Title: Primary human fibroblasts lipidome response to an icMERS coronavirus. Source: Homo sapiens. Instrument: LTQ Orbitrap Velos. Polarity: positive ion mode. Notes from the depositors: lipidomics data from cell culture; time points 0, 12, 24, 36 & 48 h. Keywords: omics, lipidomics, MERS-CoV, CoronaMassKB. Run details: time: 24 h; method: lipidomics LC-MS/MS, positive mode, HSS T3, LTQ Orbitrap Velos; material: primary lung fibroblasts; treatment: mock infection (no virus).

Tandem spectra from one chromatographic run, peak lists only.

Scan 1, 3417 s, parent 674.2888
311.380   151
336.383   41
364.327   1000
655.867   77
656.760   236
657.629   119

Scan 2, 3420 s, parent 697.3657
572.722   69
573.624   104
577.618   114
599.655   1000
621.799   55
679.485   78
680.466   57

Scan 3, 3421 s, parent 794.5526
184.034   420
184.992   58
264.284   125
611.631   81
614.729   215
632.725   65
652.703   194
653.678   1000
735.607   405

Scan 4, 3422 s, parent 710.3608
184.163   126
185.087   79
350.412   126
585.672   740
586.607   1000
651.718   81
652.720   110
653.654   107
692.494   237
693.324   98

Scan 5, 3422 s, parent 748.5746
184.073   1000
185.077   234
186.078   105

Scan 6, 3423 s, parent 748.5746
184.024   1000
185.023   246
186.020   70
364.282   153
385.404   63
624.635   59
705.636   72

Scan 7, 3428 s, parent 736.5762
125.000   41
184.074   1000
185.077   254
186.078   105

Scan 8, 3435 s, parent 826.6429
184.119   143
186.053   117
627.656   245
641.661   1000
643.755   108
685.601   172
766.916   135
767.590   823
768.592   225
782.658   88

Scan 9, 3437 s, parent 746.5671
184.035   675
603.656   93
604.716   193
605.651   1000

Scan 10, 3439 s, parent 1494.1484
734.703   922
748.719   142
760.715   1000
774.746   134
917.781   53
943.760   61
1435.208   65

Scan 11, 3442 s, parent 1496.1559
734.651   597
735.635   883
736.621   468
749.653   125
760.698   590
761.662   1000
762.641   548
775.691   134
776.679   88
1437.156   99

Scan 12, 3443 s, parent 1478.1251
718.688   1000
732.730   103
734.767   48
744.706   80
760.699   677
774.721   146
943.747   103
1419.254   56

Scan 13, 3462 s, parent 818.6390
183.994   699
633.644   334
677.554   374
758.592   66
759.620   432
760.658   1000

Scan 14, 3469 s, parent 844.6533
183.982   196
504.541   47
658.143   55
659.640   772
661.666   40
703.651   744
784.742   75
785.744   584
786.704   1000
827.018   51

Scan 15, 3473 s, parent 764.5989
125.000   44
184.073   1000
185.077   407
186.078   431
187.081   89

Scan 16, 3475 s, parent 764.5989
184.000   1000
184.993   532
185.988   587
187.067   143
378.261   221
387.330   97
404.314   97
623.704   45
705.601   64
746.755   103

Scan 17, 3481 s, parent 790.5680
184.055   888
185.036   310
186.018   231
186.994   59
605.668   154
649.618   973
667.777   65
731.624   333
747.599   1000

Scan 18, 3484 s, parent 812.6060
184.019   1000
184.989   197
751.604   41
752.629   174

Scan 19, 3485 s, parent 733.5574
184.002   1000
184.960   106
591.653   53
592.637   574

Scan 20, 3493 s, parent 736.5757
125.000   40
184.073   1000
185.077   250
186.078   120

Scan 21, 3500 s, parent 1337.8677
630.691   567
786.858   967
954.748   313
972.756   287
1116.792   1000
1134.033   256
1134.711   364
1175.965   288
1198.451   308
1319.847   485

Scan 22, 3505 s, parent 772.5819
184.060   1000
629.709   60
630.705   123
631.689   542
712.664   41
713.609   42
729.647   47

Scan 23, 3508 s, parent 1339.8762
632.245   304
715.453   195
760.843   1000
787.775   318
788.849   866
1119.531   227
1137.130   257
1189.361   285
1279.308   334
1322.224   764

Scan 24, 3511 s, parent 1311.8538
760.765   1000
768.496   474
928.745   554
987.838   467
1029.690   365
1034.345   479
1090.960   420
1108.785   499
1208.794   345
1293.884   731

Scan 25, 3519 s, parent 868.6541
108.130   42
121.134   41
184.074   1000
495.962   44
504.346   117
672.822   51
683.596   193
685.418   446

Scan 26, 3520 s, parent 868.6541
504.500   68
586.439   69
683.733   1000
685.647   171
686.515   47
727.727   46
808.783   91
809.650   200
810.733   676
850.791   56

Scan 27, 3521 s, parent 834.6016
183.984   896
651.589   157
774.573   156
775.611   1000
776.622   250
791.532   51

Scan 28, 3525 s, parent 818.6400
184.059   292
504.465   92
633.695   1000
677.550   207
695.677   51
759.703   178
760.750   212
775.761   165

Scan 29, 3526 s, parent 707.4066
183.995   892
184.959   66
321.988   389
333.354   271
351.346   1000
689.857   212
690.471   398

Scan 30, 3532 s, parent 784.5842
184.029   429
600.654   171
601.653   86
643.675   43
723.907   134
724.669   1000
725.622   527

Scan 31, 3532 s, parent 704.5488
184.074   1000
185.078   43
339.290   194
340.293   301
341.296   186
365.265   45

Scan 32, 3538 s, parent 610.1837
149.045   193
221.085   343
239.095   127
266.999   106
281.052   212
285.010   341
299.062   193
355.071   1000
400.985   183
415.037   108

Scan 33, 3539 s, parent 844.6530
184.048   48
659.760   1000
785.679   144
786.750   329

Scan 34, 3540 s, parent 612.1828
149.045   275
221.085   421
281.052   207
285.010   293
287.008   169
299.063   177
355.071   772
356.072   688
357.069   1000
402.984   174

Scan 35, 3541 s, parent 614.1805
149.045   213
221.084   220
223.081   241
283.048   162
287.007   251
355.070   203
356.071   291
357.068   1000
358.068   506
359.065   571

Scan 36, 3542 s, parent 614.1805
223.046   44
283.042   42
355.084   182
356.095   278
357.078   1000
358.076   467
359.064   684
581.123   105
597.024   70

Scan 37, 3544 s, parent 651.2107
339.001   54
341.418   74
508.667   84
591.567   111
593.017   87
593.753   109
595.528   79
632.823   771
633.763   1000
634.644   105

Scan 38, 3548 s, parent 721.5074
183.992   1000
184.986   174
575.697   83
579.582   155
580.664   776
597.742   165
606.891   214
663.523   164
703.788   102
704.927   142

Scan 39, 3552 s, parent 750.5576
120.966   83
164.008   229
184.073   1000
185.077   250
186.077   119
361.275   97
387.290   183
587.544   103
626.525   98
707.498   429

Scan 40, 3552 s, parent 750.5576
184.006   633
364.360   340
387.302   144
390.414   388
392.262   210
625.585   349
626.596   589
663.554   245
707.553   1000
732.595   135

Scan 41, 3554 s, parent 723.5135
577.549   91
599.591   1000
608.591   46
663.572   224
664.535   967

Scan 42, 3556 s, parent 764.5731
102.128   1000
184.073   288
185.077   106
186.078   101
236.237   42

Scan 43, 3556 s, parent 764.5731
184.023   883
185.047   423
186.152   280
378.364   1000
387.430   433
579.644   338
584.804   505
623.630   137
665.721   151
746.716   171

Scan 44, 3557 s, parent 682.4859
185.219   67
274.184   64
343.008   89
502.609   62
504.520   60
562.677   257
590.720   51
609.491   58
664.780   476
665.618   1000

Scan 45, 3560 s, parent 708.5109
440.207   42
495.267   308
496.270   617
551.329   307
552.333   1000
607.392   86
608.396   562
664.458   130

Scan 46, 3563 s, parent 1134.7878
630.656   593
648.610   93
792.788   82
810.689   41
954.772   195
972.724   120
1116.817   1000

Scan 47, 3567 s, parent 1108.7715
604.674   609
622.652   108
766.766   67
928.809   166
946.819   146
1090.834   1000

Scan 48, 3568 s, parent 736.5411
125.000   68
184.073   1000
185.077   247
186.078   104
294.316   151
295.319   151

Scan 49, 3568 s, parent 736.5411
183.979   1000
185.015   311
186.041   91
294.318   180
295.305   197
296.347   47
607.458   43
663.497   527

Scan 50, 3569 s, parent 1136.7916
630.764   146
631.702   281
632.803   274
793.751   40
794.802   44
956.778   153
973.910   49
974.850   97
1118.832   1000

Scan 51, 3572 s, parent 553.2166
149.046   58
221.085   63
225.044   54
384.144   56
385.147   85
439.203   69
440.206   316
441.210   383
496.269   475
497.273   1000

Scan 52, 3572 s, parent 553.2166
221.030   61
222.048   61
370.168   59
371.152   62
372.122   98
446.208   96
495.344   131
496.340   1000
497.328   896
536.077   578

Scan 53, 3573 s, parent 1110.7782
604.747   117
605.687   274
606.797   223
624.755   50
768.802   48
930.776   159
948.821   72
1092.826   1000

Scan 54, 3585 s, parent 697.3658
305.306   183
323.292   1000
339.994   256
680.212   696

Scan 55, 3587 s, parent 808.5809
125.000   48
146.982   590
184.074   1000
467.254   41
603.535   263
625.517   343
749.509   51

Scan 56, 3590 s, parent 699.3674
307.378   64
323.340   825
324.329   319
325.360   413
340.076   96
341.172   108
342.142   175
680.212   58
681.717   250
682.520   1000

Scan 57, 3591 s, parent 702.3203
339.358   238
364.323   1000
390.358   133
392.389   179
684.695   177

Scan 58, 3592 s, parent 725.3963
364.284   157
365.263   128
600.607   279
601.587   117
605.605   135
627.614   1000
666.605   201
681.550   242
682.613   136
707.728   59

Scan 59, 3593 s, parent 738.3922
120.966   142
146.982   333
164.009   304
184.073   1000
185.077   356
186.078   396
361.273   240
592.548   145
614.521   180
695.502   448

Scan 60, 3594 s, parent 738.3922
361.328   211
378.317   1000
597.603   107
613.667   97
614.621   615
663.505   85
679.628   206
695.697   847
720.667   191
721.604   141

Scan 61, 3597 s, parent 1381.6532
730.433   142
797.030   149
798.671   105
813.835   271
1007.806   116
1014.917   158
1015.885   1000
1176.964   118
1177.987   590
1178.958   335

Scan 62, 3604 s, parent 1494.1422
605.653   749
606.613   1000
607.661   582
733.776   68
734.674   325
746.668   544
747.663   530
748.610   352
760.733   355
774.617   92

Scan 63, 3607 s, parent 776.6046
164.008   59
184.074   1000
185.077   235
186.078   79
613.554   42
635.535   62
733.513   177

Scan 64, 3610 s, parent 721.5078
183.985   347
184.966   71
371.039   1000
579.566   49
580.563   392

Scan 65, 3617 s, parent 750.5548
184.036   959
185.034   193
364.294   304
387.349   126
390.358   309
607.717   454
608.732   201
609.699   1000
626.660   370
707.623   206

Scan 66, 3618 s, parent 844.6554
183.990   104
659.724   1000
703.541   52
784.723   51
785.647   273
786.741   101
801.677   66

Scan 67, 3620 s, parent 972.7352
630.703   699
648.653   87
954.878   1000

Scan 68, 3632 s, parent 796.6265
183.998   620
613.596   101
655.607   1000
737.547   529

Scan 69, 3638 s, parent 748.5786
183.960   474
605.604   89
606.727   179
607.616   1000

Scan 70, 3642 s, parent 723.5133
146.982   230
184.073   1000
185.077   349
186.078   208
577.520   80
598.555   94
599.499   86
599.556   72

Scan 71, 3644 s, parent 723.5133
184.006   443
184.994   187
185.997   66
598.648   219
599.594   1000
664.543   112
678.605   58
705.720   63
706.537   49

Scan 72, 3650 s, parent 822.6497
183.999   277
639.627   81
681.658   1000
763.596   339

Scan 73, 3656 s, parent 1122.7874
264.323   43
600.754   88
618.664   817
636.769   144
780.734   117
798.572   52
942.791   194
959.802   62
960.763   193
1104.845   1000

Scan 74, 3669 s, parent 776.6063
183.964   1000
184.991   251
185.986   96
385.283   237
392.280   767
591.599   346
651.741   98
652.596   151
733.592   302
758.720   123

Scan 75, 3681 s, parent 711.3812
319.348   286
337.358   1000
340.041   226
564.685   387
565.645   106
586.657   312
587.717   114
666.718   52
693.811   225
694.489   524

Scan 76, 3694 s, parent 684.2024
149.045   354
221.085   472
225.043   360
239.095   183
281.052   188
285.010   255
341.018   1000
355.071   668
359.029   965
429.089   335

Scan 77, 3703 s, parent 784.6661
146.982   275
184.074   1000
264.268   96
579.535   156
601.517   162
725.509   64

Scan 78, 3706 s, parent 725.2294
146.982   1000
184.073   574
185.077   231
186.077   321
361.274   69
542.488   326
579.535   314
601.517   171
605.556   76
657.858   69

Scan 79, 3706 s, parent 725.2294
361.391   95
364.312   358
365.254   114
579.644   123
600.659   282
601.615   1000
627.540   192
666.572   450
706.599   97
707.745   165

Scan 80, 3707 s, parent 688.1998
343.147   164
357.081   279
359.168   132
429.180   117
430.179   254
431.153   1000
432.139   545
433.168   863
653.656   109
671.659   720

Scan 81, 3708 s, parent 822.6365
183.988   1000
639.565   41
681.651   214
763.611   192

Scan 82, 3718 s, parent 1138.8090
632.680   139
633.683   213
634.683   296
796.807   42
958.810   144
976.814   102
1120.800   1000

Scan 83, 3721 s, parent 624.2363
149.045   289
207.033   103
221.085   1000
225.043   506
239.095   394
281.051   249
295.103   610
299.062   219
355.070   89
369.122   265

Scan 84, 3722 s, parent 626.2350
149.045   566
221.084   1000
222.085   308
223.081   446
225.043   799
226.043   217
227.039   317
239.095   432
281.051   236
295.103   259

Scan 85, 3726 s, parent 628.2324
221.056   171
222.047   115
223.062   264
297.084   275
299.079   114
341.337   267
371.135   298
372.134   136
373.137   194
611.164   1000

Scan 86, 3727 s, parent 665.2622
342.361   236
343.335   210
552.449   89
553.429   168
608.506   368
609.490   1000
630.676   129
646.786   199
647.700   244
648.648   592

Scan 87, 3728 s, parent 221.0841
117.023   209
128.992   134
143.092   258
163.114   147
179.097   212
193.147   350
203.106   1000
205.043   189
207.171   466
209.043   393

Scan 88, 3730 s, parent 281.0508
137.047   83
179.053   126
207.092   141
221.198   170
222.037   108
239.077   85
245.236   344
263.190   1000
264.269   201
266.978   197

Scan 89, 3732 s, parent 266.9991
223.979   224
224.979   1000

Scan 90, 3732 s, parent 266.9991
97.080   117
111.007   108
123.075   125
169.081   346
207.154   107
225.185   171
239.225   101
248.280   153
249.278   1000
250.246   101

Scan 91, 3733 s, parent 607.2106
265.240   69
266.306   53
495.346   98
551.377   1000
588.713   213
589.632   127

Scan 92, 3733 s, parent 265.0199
222.977   305
223.978   228
224.979   28
265.020   1000

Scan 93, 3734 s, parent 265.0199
132.042   163
133.145   156
135.139   98
137.053   83
149.012   81
177.195   95
191.175   114
206.227   75
223.085   84
247.250   1000

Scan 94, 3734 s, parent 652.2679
264.268   249
264.956   200
283.263   1000
294.297   204
309.278   920
370.404   224
377.714   209
433.392   206
482.464   274
548.345   250

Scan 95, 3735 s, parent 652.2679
283.283   47
309.364   53
355.433   47
396.487   68
594.700   66
595.684   55
616.749   98
633.733   321
634.718   1000
635.599   198

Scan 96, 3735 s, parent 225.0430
165.118   72
183.139   58
183.983   50
207.162   421
208.936   1000
210.905   60

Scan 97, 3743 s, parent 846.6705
183.983   183
660.990   68
661.683   1000
705.654   153
723.599   79
786.759   102
787.654   633
788.735   305
803.647   206
828.779   83

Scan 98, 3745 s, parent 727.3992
333.358   293
340.078   192
341.110   77
342.147   154
351.341   1000
352.410   492
708.263   42
709.752   314
710.553   818

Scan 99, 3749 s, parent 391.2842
113.070   320
148.980   1000
166.981   190
261.077   165
279.145   979
294.348   53
373.439   43

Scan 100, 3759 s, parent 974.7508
632.720   532
650.657   118
956.837   1000

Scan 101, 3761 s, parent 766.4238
146.982   75
184.073   1000
185.077   220
186.078   217
264.269   96
707.499   71

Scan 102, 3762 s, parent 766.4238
183.982   409
185.033   125
185.991   154
264.294   192
586.709   171
625.586   894
668.550   135
707.612   1000
723.588   156
749.592   130

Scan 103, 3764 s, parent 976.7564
632.823   79
633.811   182
634.711   329
958.917   1000

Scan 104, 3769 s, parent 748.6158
184.011   1000
185.005   224
185.988   79
364.278   66
607.654   373
624.653   51

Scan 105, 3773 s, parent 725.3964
333.413   226
340.064   266
351.406   1000
364.340   94
579.677   90
600.662   76
601.644   492
627.708   153
666.608   278
708.273   637

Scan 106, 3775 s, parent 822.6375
184.015   1000
639.686   54
681.677   114
762.694   183
763.679   450
779.683   112

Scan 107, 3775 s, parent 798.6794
184.002   1000
184.997   158
615.694   63
618.752   159
656.721   89
657.691   783
738.679   121
739.604   293
755.630   126
780.751   479

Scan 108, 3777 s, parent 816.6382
184.009   1000
184.983   213
186.051   77
631.744   171
757.545   274
773.734   63
799.006   63

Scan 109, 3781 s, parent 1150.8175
501.369   747
560.233   808
646.626   619
668.360   870
988.876   1000
996.598   836
1009.505   666
1061.794   691
1091.622   592
1133.116   698

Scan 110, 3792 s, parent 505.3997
151.142   74
337.347   76
351.317   96
445.367   75
446.452   79
447.297   146
469.474   125
487.573   1000
488.461   167
496.976   107

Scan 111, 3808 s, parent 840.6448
183.987   1000
184.890   59
655.626   330
763.578   54
781.642   116
782.727   73
793.684   55

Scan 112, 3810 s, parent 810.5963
146.982   801
184.074   1000
467.254   49
605.551   407
606.554   58
627.532   663
628.536   96
751.523   220
810.599   91

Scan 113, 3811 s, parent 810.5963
627.707   205
751.092   136
751.729   1000

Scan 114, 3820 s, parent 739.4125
340.035   247
347.372   320
364.440   41
365.410   1000
614.788   47
720.956   54
722.311   475

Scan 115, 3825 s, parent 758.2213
149.045   787
184.074   877
221.085   526
225.043   341
281.051   1000
299.062   915
341.018   725
355.070   480
359.029   676
415.037   600

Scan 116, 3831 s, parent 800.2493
184.010   1000
184.971   74
659.714   204
781.810   104

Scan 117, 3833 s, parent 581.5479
239.221   170
240.240   86
257.226   55
267.249   117
268.295   121
313.310   668
562.926   90
563.658   1000

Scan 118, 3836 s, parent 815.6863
184.039   1000
185.029   216
186.025   51
797.796   207
